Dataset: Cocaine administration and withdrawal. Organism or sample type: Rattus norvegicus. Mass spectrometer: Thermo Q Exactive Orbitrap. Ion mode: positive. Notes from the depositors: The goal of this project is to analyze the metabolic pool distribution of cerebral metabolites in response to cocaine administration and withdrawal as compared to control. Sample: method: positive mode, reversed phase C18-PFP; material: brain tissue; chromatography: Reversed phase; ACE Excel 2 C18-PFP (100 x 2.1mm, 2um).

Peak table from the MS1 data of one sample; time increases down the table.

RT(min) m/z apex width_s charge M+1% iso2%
4.89 740.0 8.6e4 3 - - -
4.89 931.5 7.3e4 3 - - -
4.89 822.0 6.2e4 3 - - -
4.89 763.2 3.0e4 4 - - -
4.90 186.3 8.5e4 10 - - -
4.90 915.2 6.8e4 1 - - -
4.90 870.1 6.5e4 3 - - -
4.90 854.7 6.3e4 5 - - -
4.90 873.8 6.3e4 4 - - -
4.90 821.1 6.0e4 5 - - -
4.90 766.4 5.7e4 3 1 17 -
4.90 882.4 5.5e4 7 - - -
4.90 789.7 4.9e4 3 - - -
4.90 787.2 3.6e4 3 - - -
4.90 861.9 9.9e4 2 1 36 -
4.90 917.6 5.9e4 3 - - -
4.90 745.6 5.8e4 2 - - -
4.90 197.0 4.4e4 7 - - -
4.90 703.0 4.3e4 4 - - -
4.90 830.1 3.9e4 2 - - -
4.91 932.6 6.5e4 2 - - -
4.91 788.1 4.3e4 2 - - -
4.91 806.8 3.3e4 3 - - -
4.92 914.1 1.2e5 4 - - -
4.92 864.9 5.2e4 2 - - -
4.92 809.1 3.8e4 5 - - -
4.92 971.6 3.7e4 2 - - -
4.92 749.0 3.6e4 3 - - -
4.92 768.8 3.4e4 3 - - -
4.92 151.2 3.2e4 30 - - -
4.93 951.9 9.6e4 4 - - -
4.93 897.2 8.4e4 4 1 80 -
4.93 374.4 7.3e4 2 - - -
4.93 947.7 7.2e4 3 - - -
4.93 263.0 6.2e4 3 - - -
4.93 963.6 4.8e4 5 - - -
4.93 800.0 4.0e4 2 - - -
4.93 408.0 3.7e4 3 - - -
4.93 183.1 3.5e4 6 - - -
4.93 292.5 3.3e4 5 - - -
4.94 253.1 7.7e4 2 - - -
4.94 265.0 7.7e4 2 - - -
4.94 376.8 7.4e4 1 - - -
4.94 889.6 4.7e4 4 - - -
4.94 975.3 4.6e4 4 - - -
4.94 365.0 4.6e4 1 - - -
4.94 176.9 4.3e4 2 - - -
4.94 404.4 4.0e4 2 - - -
4.94 405.1 4.0e4 3 - - -
4.94 407.6 3.5e4 2 - - -
4.94 262.4 5.4e4 4 - - -
4.94 853.5 5.4e4 3 - - -
4.94 270.1 3.3e4 3 - - -
4.94 390.2 3.3e4 3 - - -
4.95 909.3 3.7e4 3 - - -
4.96 878.4 6.4e4 3 - - -
4.96 959.4 5.4e4 4 - - -
4.96 950.8 4.5e4 4 - - -
4.96 892.6 4.5e4 2 - - -
4.96 475.5 3.3e4 3 1 28 -
4.96 855.8 3.1e4 3 - - -
4.97 952.4 4.4e4 3 - - -
4.97 927.5 6.4e4 3 - - -
4.99 179.2 1.2e5 2 - - -
4.99 949.4 4.8e4 2 - - -
4.99 350.2 3.3e4 2 - - -
5.00 467.4 7.5e4 2 - - -
5.00 451.2 6.3e4 2 1 24 20
5.00 200.2 4.2e4 8 - - -
5.00 394.2 3.0e4 2 - - -
5.00 498.3 4.1e4 3 - - -
5.00 343.3 3.8e4 2 - - -
5.00 885.5 3.2e4 3 - - -
5.01 202.0 3.9e4 19 - - -
5.02 304.0 4.0e4 2 - - -
5.03 326.4 1.0e5 2 1 32 -
5.03 215.1 4.6e4 3 - - -
5.03 269.1 4.0e4 3 - - -
5.03 232.1 3.7e4 3 - - -
5.03 384.3 3.5e4 3 - - -
5.04 95.3 5.8e4 5 - - -
5.04 904.6 3.5e4 2 - - -
5.05 300.2 8.7e4 2 - - -
5.05 299.2 6.1e4 4 - - -
5.05 258.1 3.2e4 3 - - -
5.05 332.1 3.1e4 3 - - -
5.05 351.3 2.9e4 7 - - -
5.06 195.2 1.1e5 2 - - -
5.06 294.2 3.9e4 2 - - -
5.06 484.2 3.3e4 3 - - -
5.06 194.3 3.2e4 5 - - -
5.06 271.2 6.6e4 2 1 28 -
5.06 248.1 6.5e4 2 - - -
5.06 447.0 5.6e4 2 1 31 -
5.06 598.6 4.7e4 3 - - -
5.06 231.2 4.1e4 3 - - -
5.06 216.3 3.2e4 2 - - -
5.07 234.0 1.3e5 2 - - -
5.07 335.2 1.2e5 2 - - -
5.07 217.1 1.1e5 3 1 19 -
5.07 239.2 7.4e4 3 - - -
5.07 533.4 5.1e4 2 1 33 -
5.07 563.5 4.4e4 2 - - -
5.08 86.5 5.3e4 3 - - -
5.08 233.2 4.6e4 4 - - -
5.09 145.2 1.3e5 3 - - -
5.09 334.0 9.8e4 2 - - -
5.09 389.2 7.2e4 2 - - -
5.09 339.3 6.1e4 2 - - -
5.09 357.3 4.7e4 2 - - -
5.09 391.2 3.8e4 3 - - -
5.09 390.3 3.5e4 4 - - -
5.09 373.2 3.4e4 3 - - -
5.09 144.3 3.0e4 4 - - -
5.09 195.9 1.2e5 19 - - -
5.09 525.4 5.9e4 4 1 35 28
5.09 164.3 5.2e4 14 - - -
5.09 903.8 4.0e4 3 - - -
5.09 368.4 3.3e4 2 - - -
5.09 388.3 3.0e4 9 - - -
5.10 284.1 1.2e5 2 - - -
5.10 95.7 9.9e4 8 - - -
5.10 519.8 8.5e4 3 1 31 -
5.10 267.2 5.6e4 2 - - -
5.10 223.2 3.9e4 13 - - -
5.11 200.8 8.4e4 16 - - -
5.11 262.1 7.9e4 2 - - -
5.11 459.2 3.4e4 5 - - -
5.11 394.3 3.1e4 3 - - -
5.12 545.5 1.0e5 2 1 32 17
5.12 426.4 9.6e4 1 - - -
5.12 570.1 9.3e4 3 1 32 -
5.12 347.3 9.3e4 2 - - -
5.12 341.3 9.2e4 4 - - -
5.12 245.1 4.7e4 4 - - -
5.12 503.3 4.0e4 9 - - -
5.12 523.1 3.6e4 2 - - -
5.12 383.9 3.6e4 8 - - -
5.12 412.0 3.3e4 2 - - -
5.13 228.3 4.8e4 3 - - -
5.13 417.2 3.1e4 3 - - -
5.14 283.3 1.3e5 3 - - -
5.14 244.1 8.0e4 3 - - -
5.14 277.2 7.1e4 3 - - -
5.14 185.2 6.0e4 19 - - -
5.14 616.3 4.3e4 3 1 39 -
5.14 276.1 3.9e4 3 - - -
5.14 216.2 3.8e4 4 - - -
5.15 251.2 5.1e4 5 - - -
5.15 621.5 4.6e4 3 - - -
5.15 591.4 3.0e4 5 1 51 -
5.15 275.2 3.0e4 4 - - -
5.15 265.2 6.9e4 2 1 31 -
5.15 225.1 5.8e4 2 - - -
5.15 243.1 5.3e4 4 - - -
5.15 259.2 4.0e4 3 - - -
5.15 256.2 3.3e4 5 - - -
5.15 328.1 3.0e4 2 - - -
5.16 236.1 6.4e4 2 - - -
5.16 428.4 6.2e4 2 - - -
5.16 575.3 6.0e4 2 1 42 -
5.16 595.4 5.6e4 2 1 48 -
5.16 343.9 5.1e4 2 - - -
5.16 589.5 4.3e4 1 - - -
5.16 345.1 4.2e4 2 - - -
5.16 241.2 3.6e4 5 - - -
5.16 327.2 3.4e4 7 - - -
5.17 669.3 5.9e4 2 1 40 23
5.17 646.3 4.4e4 2 - - -
5.17 377.4 4.3e4 3 - - -
5.17 648.2 4.2e4 3 1 45 -
5.17 456.2 3.6e4 2 1 39 -
5.17 213.1 3.2e4 12 - - -
5.17 242.2 3.0e4 7 - - -
5.18 466.2 6.2e4 2 - - -
5.18 320.1 6.0e4 2 - - -
5.18 200.1 5.0e4 5 - - -
5.18 166.1 3.8e4 17 - - -
5.18 163.1 3.5e4 18 - - -
5.18 471.4 3.4e4 4 1 47 -
5.18 220.1 3.1e4 20 - - -
5.19 235.2 8.6e4 2 - - -
5.19 297.2 4.8e4 3 - - -
5.19 294.1 4.7e4 3 - - -
5.19 182.1 4.5e4 32 - - -
5.19 257.0 3.8e4 8 - - -
5.19 191.2 3.3e4 14 - - -
5.19 626.1 3.0e4 2 - - -
5.20 642.1 1.3e5 2 1 28 15
5.20 196.8 1.2e5 18 - - -
5.20 331.3 5.9e4 3 - - -
5.20 611.4 4.6e4 3 - - -
5.20 679.5 4.5e4 2 1 38 23
5.20 674.4 3.5e4 2 - - -
5.20 610.2 3.1e4 5 - - -
5.20 342.0 1.2e5 2 - - -
5.20 426.2 1.1e5 2 1 40 -
5.20 534.1 4.9e4 2 1 53 -
5.20 456.4 4.2e4 2 - - -
5.21 164.9 1.4e5 25 - - -
